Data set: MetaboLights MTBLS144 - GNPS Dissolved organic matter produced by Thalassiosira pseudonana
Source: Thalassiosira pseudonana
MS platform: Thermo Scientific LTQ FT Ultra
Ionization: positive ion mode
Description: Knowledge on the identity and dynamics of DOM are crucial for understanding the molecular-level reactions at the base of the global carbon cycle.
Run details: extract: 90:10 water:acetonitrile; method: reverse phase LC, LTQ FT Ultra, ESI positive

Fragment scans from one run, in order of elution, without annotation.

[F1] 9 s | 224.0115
strong (>30%): 182.9023
medium (5-30%): 149.0160 181.8618 183.7930
weak (<5%): 132.9344 160.9272 163.0574 167.0753 177.0783 178.0038 180.9893 186.0660 196.2420 200.8387

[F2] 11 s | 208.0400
strong (>30%): 160.9523 166.7997
medium (5-30%): 147.1595 161.9784 163.0357 165.9219 178.9062
weak (<5%): 131.0248 145.1481 151.0094 164.2064 167.9282 177.9937 179.9490

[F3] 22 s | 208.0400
strong (>30%): 160.9753 166.8211
medium (5-30%): 161.9461 163.0437 165.9318 178.9172
weak (<5%): 131.0050 138.0584 147.1655 151.1546 152.0594 165.0669 178.1654 186.7802

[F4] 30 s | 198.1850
strong (>30%): 155.9475 156.9784
medium (5-30%): 83.0926 93.0421 97.1167 100.1216 110.9848 114.0706 128.1349 137.1587 141.0578 141.9703 151.9372 155.0978

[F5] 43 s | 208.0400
strong (>30%): 160.9164
medium (5-30%): 161.8826 162.9554 165.9892 166.8423
weak (<5%): 149.1080 151.0153 152.1027 164.1998 165.0977 171.0519 175.1957 178.0919 178.9590

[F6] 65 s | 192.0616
strong (>30%): 149.8734 150.9447
medium (5-30%): 145.0058 154.9788 155.8838
weak (<5%): 119.0513 136.0665 146.1182 147.0664 149.1077 159.1775 161.9203 162.9617

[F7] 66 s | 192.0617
strong (>30%): 149.9263 150.9500
medium (5-30%): 144.9455 154.9550 155.9200
weak (<5%): 119.1433 136.0336 172.8032

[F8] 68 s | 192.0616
strong (>30%): 149.9570 150.9200
medium (5-30%): 144.9653 154.9563 155.9187
weak (<5%): 136.0556 146.0158 163.1039

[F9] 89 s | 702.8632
strong (>30%): 430.7319 566.7024 634.5462
medium (5-30%): 226.9001 362.7617 498.6976
weak (<5%): 294.8026 566.0602

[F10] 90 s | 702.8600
strong (>30%): 430.7679 566.6771 634.5451
medium (5-30%): 362.7358 498.6947
weak (<5%): 226.9177 294.7564

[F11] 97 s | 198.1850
strong (>30%): 83.1095 96.9896 155.9856 156.9074
medium (5-30%): 69.0529 81.0260 93.0309 107.0983 121.0777 130.0264 135.1463 141.1482 151.9945 155.1491

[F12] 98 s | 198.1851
strong (>30%): 83.0561 97.1214 141.0668 155.9350 156.8926
medium (5-30%): 93.0733 111.1118 121.0724 125.1132 128.0921 139.0035 152.1996 155.0476 170.0875

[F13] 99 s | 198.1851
strong (>30%): 83.0759 95.0355 97.0344 106.9949 155.9988 156.9188
medium (5-30%): 69.0885 86.1139 114.1112 121.1595 141.0268 152.0341 155.0852 161.1785

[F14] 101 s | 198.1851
strong (>30%): 81.0060 83.0694 97.0666 155.9183 156.9467
medium (5-30%): 93.0884 95.1163 107.0400 114.0666 128.1345 141.0978 152.0358 155.0611 161.0614

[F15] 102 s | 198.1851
strong (>30%): 81.0056 93.1254 97.0822 156.0128 157.0358 161.0392
medium (5-30%): 107.0895 121.0999 128.0683 138.1003 139.1572 155.0581 157.9961 163.0057

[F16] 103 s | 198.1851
strong (>30%): 81.0101 83.0048 97.0948 156.0045 156.9330
medium (5-30%): 67.0556 93.0949 95.0189 100.0648 107.0779 111.1262 141.0903 154.9644 160.9743

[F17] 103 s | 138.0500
strong (>30%): 81.0209 96.9262
medium (5-30%): 77.0894 95.1297 110.0911
weak (<5%): 111.1202

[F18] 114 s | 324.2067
strong (>30%): 268.0598
medium (5-30%): 212.0512 269.0997 282.7325
weak (<5%): 213.1263 283.7013

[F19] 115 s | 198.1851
strong (>30%): 81.0522 83.0323 121.0991 156.0324 156.9525
medium (5-30%): 107.0999 109.1337 111.0197 128.1082 141.1056 155.1409 161.0762 162.1628 170.1595

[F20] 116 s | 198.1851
strong (>30%): 97.0212 156.0205 157.0448
medium (5-30%): 81.0814 93.0236 107.1382 111.0375 114.0940 121.0791 135.1544 137.1233 141.0605 154.9730 161.0206

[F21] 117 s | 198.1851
strong (>30%): 81.1085 93.0779 141.1734 156.8794 160.9986
medium (5-30%): 111.0120 121.0518 123.1203 124.9353 128.1218 151.0953 155.0621 155.9864 163.0811

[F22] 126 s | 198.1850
strong (>30%): 81.0712 93.0715 141.0965 156.0879 156.9093
medium (5-30%): 106.9807 111.0867 121.1624 137.0481 138.1637 152.1646 155.0128 160.9389 163.0497

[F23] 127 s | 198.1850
strong (>30%): 83.1036 97.0471 141.0768 155.9745 156.9369
medium (5-30%): 79.0732 93.1118 95.0341 111.1175 138.1303 142.1543 155.1618 161.2052 162.0332

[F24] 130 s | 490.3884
strong (>30%): 391.0882
medium (5-30%): 249.1191 306.8450 400.7391 401.9874 412.8425 424.8046 427.7266 432.0568 449.1321 449.6608 453.7508 454.5540 466.3812

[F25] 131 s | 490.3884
strong (>30%): 390.9750 448.2096 448.8410 454.7839
medium (5-30%): 267.0107 279.2536 363.0595 379.1544 429.8466 430.3810 436.7217 444.9102 449.7071 453.7258

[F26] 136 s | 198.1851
strong (>30%): 69.0620 81.0718 95.0846 97.0522 107.1006 114.0751 121.1459 156.9743 161.0037
medium (5-30%): 100.1136 125.1300 141.0738 156.0082 163.0266

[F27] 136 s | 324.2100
strong (>30%): 268.1719
medium (5-30%): 212.0368 269.0753 282.6861
weak (<5%): 213.0667 281.8461 283.7407

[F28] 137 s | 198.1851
strong (>30%): 83.0638 97.0911 121.1617 141.1026 155.0943 155.9958 156.9574 161.0452
medium (5-30%): 100.1346 111.0757 114.0773 151.9726 153.9611 170.1227

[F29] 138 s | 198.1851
strong (>30%): 81.0847 95.1292 97.0658 141.1153 155.9728 156.8873 160.9609
medium (5-30%): 69.0926 121.0922 135.0670 138.1147 139.1713 152.0230 170.1960

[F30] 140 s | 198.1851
strong (>30%): 97.0847 141.1038 155.9642 156.8938 160.9834
medium (5-30%): 79.0958 86.1106 100.1176 107.1440 111.1189 114.1080 138.0347 155.1467 162.0008

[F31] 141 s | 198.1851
strong (>30%): 97.0604 156.0029 156.9008 160.9921
medium (5-30%): 95.1286 107.0258 114.1540 125.0207 128.1153 135.1519 137.1552 138.1115 141.0558 155.1163

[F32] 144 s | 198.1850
strong (>30%): 198.1883
medium (5-30%): 83.1159 155.9824 156.8782 161.0420
weak (<5%): 81.0650 93.0642 95.0966 96.9979 107.1347 121.0798 139.0433 141.0804 154.9433

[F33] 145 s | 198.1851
strong (>30%): 155.9650 156.9472
medium (5-30%): 69.0697 81.0607 95.1180 97.0436 100.0595 121.0854 137.9245 138.9905 141.1770 154.9783 160.9691 161.9090

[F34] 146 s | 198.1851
strong (>30%): 95.1164 155.9413 156.9650 161.0389
medium (5-30%): 78.9807 81.0758 107.0681 121.1266 125.0261 135.1496 137.0520 140.9957 155.0374 163.1822

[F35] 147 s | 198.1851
strong (>30%): 155.9635 156.9835 161.0387
medium (5-30%): 69.0433 81.0557 93.0955 97.0921 121.0855 128.0872 141.1175 151.1791 152.0458 155.0711 157.8620

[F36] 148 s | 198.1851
strong (>30%): 97.0839 155.9759 156.8802
medium (5-30%): 81.0937 95.0880 99.9649 107.0954 111.1288 121.0345 138.1181 141.0707 154.9729 160.9900 170.1463

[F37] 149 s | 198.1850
strong (>30%): 97.1285 156.0682 156.9530 160.9905
medium (5-30%): 81.0505 93.1003 99.9327 109.1178 114.1431 121.1153 137.9891 141.1110 153.9104 155.0492

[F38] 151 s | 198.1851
strong (>30%): 83.0919 97.1005 155.9080 156.9487 161.0632
medium (5-30%): 69.0643 93.0823 100.0381 121.1060 137.1389 139.0206 141.0500 151.9491 155.0820

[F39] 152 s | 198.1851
strong (>30%): 83.0717 96.9875 155.9364 156.9116 161.0846
medium (5-30%): 81.0879 95.1107 107.1343 121.1097 123.0443 139.0239 141.0009 151.9487 155.0856

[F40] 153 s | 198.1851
strong (>30%): 97.0825 155.9902 156.8887
medium (5-30%): 79.1112 86.0811 92.9715 107.1289 111.0983 114.1130 128.1182 135.0410 141.0835 155.0693 161.0594

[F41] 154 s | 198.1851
strong (>30%): 198.1837
medium (5-30%): 83.1072 156.0065 156.9617 161.0156
weak (<5%): 81.0261 93.0826 95.0659 107.1140 111.0559 121.1004 138.1313 155.0399 170.0600

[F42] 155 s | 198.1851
strong (>30%): 83.1063 97.0682 155.9663 156.9077
medium (5-30%): 69.0973 81.0956 107.0908 121.1471 128.0646 137.1569 138.0504 141.1205 155.0894 160.9402

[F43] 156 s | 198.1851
strong (>30%): 83.0940 155.9315 157.0082
medium (5-30%): 97.0306 98.0606 107.1404 114.1349 121.1369 137.1232 139.0238 141.0537 153.9188 155.0876 161.0094

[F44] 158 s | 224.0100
strong (>30%): 177.8974 182.9150
medium (5-30%): 148.9877 181.9614 183.9398
weak (<5%): 118.9927 159.2077 163.0297 167.0763 177.1086 180.1213 180.8172 187.1528 189.0392

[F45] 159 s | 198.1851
strong (>30%): 156.0014 156.9151
medium (5-30%): 83.0904 93.0646 95.0546 107.0817 121.0519 128.0867 137.1683 139.0780 151.0401 154.0917 154.9825 161.0679

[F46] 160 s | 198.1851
strong (>30%): 106.9352 155.1226 156.0170 156.9634 160.9465
medium (5-30%): 69.1013 108.9528 121.1551 125.0756 128.0926 135.0831 139.0866 141.0979 142.1821

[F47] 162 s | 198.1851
strong (>30%): 155.9540 156.9461
medium (5-30%): 81.1111 83.0904 97.0793 107.1302 128.0845 135.1686 137.1280 138.1802 141.0640 151.9993 155.1698 161.0228

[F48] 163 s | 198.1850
strong (>30%): 155.9699 156.9185
medium (5-30%): 72.0872 81.0827 83.0672 95.0484 111.0582 138.0199 138.9686 141.0123 151.1462 155.0672 160.9676 169.2166

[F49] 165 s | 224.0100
strong (>30%): 182.8849
medium (5-30%): 148.9983 177.9159 181.8412
weak (<5%): 121.1358 151.1041 162.9465 165.0525 177.0485 179.0479 180.1553 181.0439 186.9636 188.0782

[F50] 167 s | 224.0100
strong (>30%): 182.8986
medium (5-30%): 148.9565 176.9791 177.9241 181.9667 184.0439
weak (<5%): 121.0934 151.1689 178.9308 180.0329 180.8270 195.1108 196.0744 197.1261

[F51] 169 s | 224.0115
strong (>30%): 182.8728
medium (5-30%): 148.9006 177.1002 178.0115 181.9583
weak (<5%): 163.0475 164.9405 167.0824 179.1803 180.0710 188.9724 195.1200 199.8573 200.9635

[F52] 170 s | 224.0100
strong (>30%): 182.9580
medium (5-30%): 149.1823 177.0326 177.9850 181.9119 184.0346
weak (<5%): 110.8439 139.1591 145.0961 151.9527 179.1803 180.0916 200.2210 201.0579

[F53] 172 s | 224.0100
strong (>30%): 182.8889
medium (5-30%): 149.0283 177.9514 181.9636
weak (<5%): 145.0518 146.8904 148.0766 167.1384 177.1459 179.0429 180.8697 183.9271 195.8928 196.8476

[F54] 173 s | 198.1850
strong (>30%): 155.9109 157.0535
medium (5-30%): 69.0950 81.0726 93.1005 95.0975 97.0431 100.1286 107.1394 111.0887 121.1163 141.1610 155.0124 160.9259

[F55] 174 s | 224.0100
strong (>30%): 182.9016
medium (5-30%): 149.0186 177.1077 177.9577 180.9823 181.9574
weak (<5%): 121.1345 139.1013 165.1496 167.0835 180.1070 183.9959 194.9785 200.9891

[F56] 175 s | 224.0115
strong (>30%): 182.9590
medium (5-30%): 149.0634 177.1241 177.9445 181.9750
weak (<5%): 163.1464 164.0589 178.9336 179.9173 181.0943 183.9471 191.9829 193.2404 196.2397

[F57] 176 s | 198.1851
strong (>30%): 97.1352 155.9914 156.9285
medium (5-30%): 95.0947 107.0714 108.9642 128.1653 135.0073 137.1053 139.1715 141.0494 155.0265 160.9931 163.0768

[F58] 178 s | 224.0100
strong (>30%): 182.9000
medium (5-30%): 149.1137 177.9307 182.0051 195.0599
weak (<5%): 151.1430 163.0912 165.0992 177.1344 179.9799 181.1827 183.8242 190.1926 200.8114

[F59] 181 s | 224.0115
strong (>30%): 182.8919
medium (5-30%): 149.1393 178.0158 181.9806
weak (<5%): 119.0248 165.0540 166.1447 167.0925 177.2082 181.1746 183.8961 195.0644 195.9345 201.1140

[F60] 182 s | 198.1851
strong (>30%): 198.1840
medium (5-30%): 83.0278 97.0486 155.0950 155.9622 156.9389
weak (<5%): 68.9703 93.0441 95.0714 100.0849 139.1338 141.1443 151.9503 160.9285

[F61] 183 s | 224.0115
strong (>30%): 182.8696
medium (5-30%): 149.0728 177.0701 177.9738 181.9469
weak (<5%): 125.0535 139.0105 150.0736 152.1007 179.1051 181.0196 183.8857 195.1964 200.9243

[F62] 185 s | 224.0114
strong (>30%): 182.8723
medium (5-30%): 148.9222 177.9386 181.9451 183.8324
weak (<5%): 153.1497 163.0660 164.0990 167.1463 177.0517 190.0044 190.9584 195.0323 196.2145

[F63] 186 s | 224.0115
strong (>30%): 182.9063
medium (5-30%): 149.0338 177.9627 181.9834
weak (<5%): 145.1893 163.1430 165.9341 172.0597 177.0951 180.0464 181.0504 184.1746 195.1405 200.8802

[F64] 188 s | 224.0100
strong (>30%): 182.8468
medium (5-30%): 149.0732 178.0549 181.9025 194.9199
weak (<5%): 134.1196 164.0242 177.1818 180.0385 181.0031 183.8232 187.0419 194.0830 196.1137

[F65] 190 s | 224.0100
strong (>30%): 182.9525
medium (5-30%): 149.0492 178.1032 182.0914
weak (<5%): 121.0583 147.1150 150.0782 151.1131 183.8987 186.1746 188.1298 194.9387 196.9824 198.9598

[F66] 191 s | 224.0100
strong (>30%): 182.9151
medium (5-30%): 149.0584 177.8293 181.9139
weak (<5%): 97.1245 111.0915 161.8316 164.1481 166.1268 166.8878 176.9668 178.9096 181.0787 209.2276

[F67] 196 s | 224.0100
strong (>30%): 182.9421
medium (5-30%): 149.1484 176.9900 181.9751 183.8468
weak (<5%): 139.0960 150.0470 160.9871 167.0712 178.0374 180.1126 181.2150 195.1672 196.0549

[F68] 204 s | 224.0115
strong (>30%): 182.9039
medium (5-30%): 149.0325 176.9576 177.9798 181.8654
weak (<5%): 163.2079 164.9207 179.1593 180.1459 181.0523 183.9919 187.1487 191.7864 200.9390

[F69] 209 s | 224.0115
strong (>30%): 182.8608
medium (5-30%): 149.1070 177.0469 178.0818 181.0393 181.9559
weak (<5%): 138.9095 150.0298 164.0870 165.0970 167.0192 180.0593 184.0186 194.9855

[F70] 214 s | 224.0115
strong (>30%): 182.8550
medium (5-30%): 148.8891 177.0303 178.0684 179.0834 181.9772
weak (<5%): 84.9860 161.1294 163.1474 180.1654 181.1454 195.2288 196.1261 200.9180

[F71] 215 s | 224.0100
strong (>30%): 182.9056
medium (5-30%): 148.9954 177.0883 177.9732 181.8739
weak (<5%): 134.9845 138.9004 149.9299 163.0676 180.1214 187.2189 195.0560 196.8510 199.8428

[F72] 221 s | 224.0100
strong (>30%): 182.8853
medium (5-30%): 149.1218 177.8724 181.9462 184.0317
weak (<5%): 104.9880 139.0953 177.1262 179.8180 180.8638 188.2186 190.7821 195.1922 200.9732

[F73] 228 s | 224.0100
strong (>30%): 182.9124
medium (5-30%): 148.9617 181.8559 195.0125
weak (<5%): 139.0571 150.1494 163.0205 164.0903 168.1960 177.1073 177.7866 179.0859 180.9787 183.8852

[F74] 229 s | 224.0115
strong (>30%): 182.8948
medium (5-30%): 148.9376 181.9850 183.9474 194.8389
weak (<5%): 139.1776 149.8301 163.1874 167.0681 177.1573 177.9912 179.2092 193.9646 200.8532

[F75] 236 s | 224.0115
strong (>30%): 182.9346
medium (5-30%): 149.1673 178.1956 181.9898 183.8759
weak (<5%): 123.1441 145.0389 163.1040 177.0864 180.0212 187.2248 188.8744 193.9507 194.8111

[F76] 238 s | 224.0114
strong (>30%): 182.9363
medium (5-30%): 149.0248 177.9467 181.9085
weak (<5%): 141.0059 143.1139 154.0241 163.1881 167.1026 177.1294 179.9897 184.0179 187.1089 190.9974

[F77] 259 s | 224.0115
strong (>30%): 182.8933
medium (5-30%): 149.0637 177.9961 181.9077 183.8625
weak (<5%): 135.1076 150.1322 163.0189 177.0271 179.1700 179.8841 181.1361 195.0373 195.8421

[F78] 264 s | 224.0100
strong (>30%): 182.8376
medium (5-30%): 149.0249 177.0480 178.0197 181.9354 183.8834
weak (<5%): 139.1760 159.0657 167.1261 189.1400 190.1077 194.1169 195.1526 196.9091

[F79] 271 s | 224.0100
strong (>30%): 182.9438
medium (5-30%): 149.0281 177.0291 178.0869 182.0588
weak (<5%): 152.9556 161.0930 167.0885 179.2007 181.0309 188.8724 192.9477 195.0411 200.8921

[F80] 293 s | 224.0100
strong (>30%): 182.9518
medium (5-30%): 148.9912 177.0993 178.0083 181.9875
weak (<5%): 133.9816 163.0772 164.1123 165.1367 181.1358 183.8520 191.1151 194.9998 197.1897

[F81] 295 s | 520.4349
strong (>30%): 413.2827 414.3618 448.4330 474.6837 478.6506
medium (5-30%): 298.1725 302.8776 374.8315 452.8227 455.7726 473.8632 476.5219 479.6746 481.9862

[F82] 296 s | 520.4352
strong (>30%): 281.0142 413.4226 414.1853 461.7229 473.6810 474.5424 477.7114 478.7278 479.6999
medium (5-30%): 322.1544 374.9783 385.0890 432.7518 475.8689

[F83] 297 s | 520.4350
strong (>30%): 413.0885 474.9027 478.2130
medium (5-30%): 342.7975 375.0667 413.7360 414.4654 434.7909 447.3628 452.6918 457.5529 478.8537 489.7538 499.4819

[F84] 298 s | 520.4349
strong (>30%): 413.2360 414.1443 448.6873 474.7730
medium (5-30%): 374.9946 376.9096 385.0536 406.8420 414.9489 418.7341 473.9797 477.0586 478.8301 491.2759

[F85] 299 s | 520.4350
strong (>30%): 413.2428 414.2673 473.7747 478.9325 479.5207
medium (5-30%): 374.8703 390.8703 404.9622 409.2230 447.3283 452.8614 474.8012 475.9525 491.9081

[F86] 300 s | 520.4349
strong (>30%): 413.1991 447.3945
medium (5-30%): 279.2884 281.0887 339.3700 375.0998 414.2871 414.8116 448.6715 460.7657 474.7712 476.9025 478.7403 498.3168

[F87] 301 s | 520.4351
strong (>30%): 413.1675 436.8229 477.8538 478.6812 479.5577
medium (5-30%): 374.8185 414.1875 428.4484 445.9494 449.1007 473.6977 474.9119 476.6529 483.9328

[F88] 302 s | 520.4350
strong (>30%): 413.2440 414.2963 473.9645 478.8011
medium (5-30%): 274.7539 280.9578 429.9469 457.9410 472.9729 475.0216 494.4816 502.5922
weak (<5%): 461.6767 475.8614

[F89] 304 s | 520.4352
strong (>30%): 369.9038 386.1125 413.4454 414.4678 431.8119 457.0298 474.8584 479.5284 483.7884
medium (5-30%): 282.1840 373.3148 374.3199 459.5365 474.1087

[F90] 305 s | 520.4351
strong (>30%): 375.0440 413.1987 414.3172 415.1373 478.5425
medium (5-30%): 279.1771 366.7970 373.3118 375.7313 429.7255 445.8076 456.8991 474.7853 492.5183

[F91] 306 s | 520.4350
strong (>30%): 413.2184 414.1872 474.7414 478.7492
medium (5-30%): 316.1296 396.8672 402.7428 404.6772 410.7824 420.8460 431.9327 476.1418 476.9029 483.9104
